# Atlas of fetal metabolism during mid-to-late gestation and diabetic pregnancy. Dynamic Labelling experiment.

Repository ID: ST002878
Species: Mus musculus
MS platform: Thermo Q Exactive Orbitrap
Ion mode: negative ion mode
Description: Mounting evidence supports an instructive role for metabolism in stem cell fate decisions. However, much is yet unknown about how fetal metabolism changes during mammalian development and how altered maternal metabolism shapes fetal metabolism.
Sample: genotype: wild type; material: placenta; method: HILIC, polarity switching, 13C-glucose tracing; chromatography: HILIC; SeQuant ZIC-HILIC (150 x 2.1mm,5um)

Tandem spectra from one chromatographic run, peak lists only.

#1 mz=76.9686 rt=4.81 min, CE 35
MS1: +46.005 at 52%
Major [above 33% of base peak]: [76.969]
Minor [below 8%]: [75.961]

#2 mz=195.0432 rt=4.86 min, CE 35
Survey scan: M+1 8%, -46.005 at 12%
Major [above 33% of base peak]: [177.980, 154.061, 152.071, 124.006, 110.071, 84.898, 79.956]
Moderate [8-33%]: [83.911, 55.084]

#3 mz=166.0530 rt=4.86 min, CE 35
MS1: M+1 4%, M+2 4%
Major [above 33% of base peak]: [81.952]
Moderate [8-33%]: [125.034, 82.959, 81.960]
Minor [below 8%]: [101.909, 98.023]

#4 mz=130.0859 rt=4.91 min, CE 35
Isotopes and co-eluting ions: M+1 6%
Major [above 33% of base peak]: [130.086]
Minor [below 8%]: [125.160]

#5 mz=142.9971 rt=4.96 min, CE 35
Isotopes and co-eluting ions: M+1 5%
Major [above 33% of base peak]: [102.055, 101.071, 74.023]
Moderate [8-33%]: [127.050, 127.002, 118.040, 115.002, 106.145, 101.060, 101.022, 88.039, 84.044, 83.049, 83.032, 83.012, 71.049, 71.012, 56.994]

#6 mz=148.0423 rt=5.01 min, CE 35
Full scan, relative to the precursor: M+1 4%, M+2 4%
Major [above 33% of base peak]: [89.023]
Moderate [8-33%]: [131.034, 110.101, 103.039, 101.042, 87.007, 81.085, 75.007, 71.012]
Minor [below 8%]: [54.075]

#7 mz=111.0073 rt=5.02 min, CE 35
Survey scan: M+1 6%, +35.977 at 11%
Major [above 33% of base peak]: [68.994]
Moderate [8-33%]: [94.302, 85.028, 67.544, 63.399, 57.033]
Minor [below 8%]: [90.590, 53.450]

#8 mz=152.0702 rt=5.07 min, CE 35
Major [above 33% of base peak]: [152.070, 122.036, 79.956]

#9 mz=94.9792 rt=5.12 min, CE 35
Major [above 33% of base peak]: [94.979, 76.969]
Minor [below 8%]: [79.956]

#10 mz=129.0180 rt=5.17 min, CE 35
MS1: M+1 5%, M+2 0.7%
Major [above 33% of base peak]: [67.017]
Moderate [8-33%]: [129.018, 85.028, 68.994, 58.992, 57.033]
Minor [below 8%]: [99.007, 83.012, 73.028, 71.012, 55.017]

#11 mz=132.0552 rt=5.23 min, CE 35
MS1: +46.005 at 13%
Major [above 33% of base peak]: [115.919]
Moderate [8-33%]: [120.663, 106.039, 98.287, 73.277, 65.098]
Minor [below 8%]: [52.299]

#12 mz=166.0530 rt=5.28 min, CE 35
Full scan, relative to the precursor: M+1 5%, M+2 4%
Major [above 33% of base peak]: [166.053, 79.956]
Minor [below 8%]: [80.964]
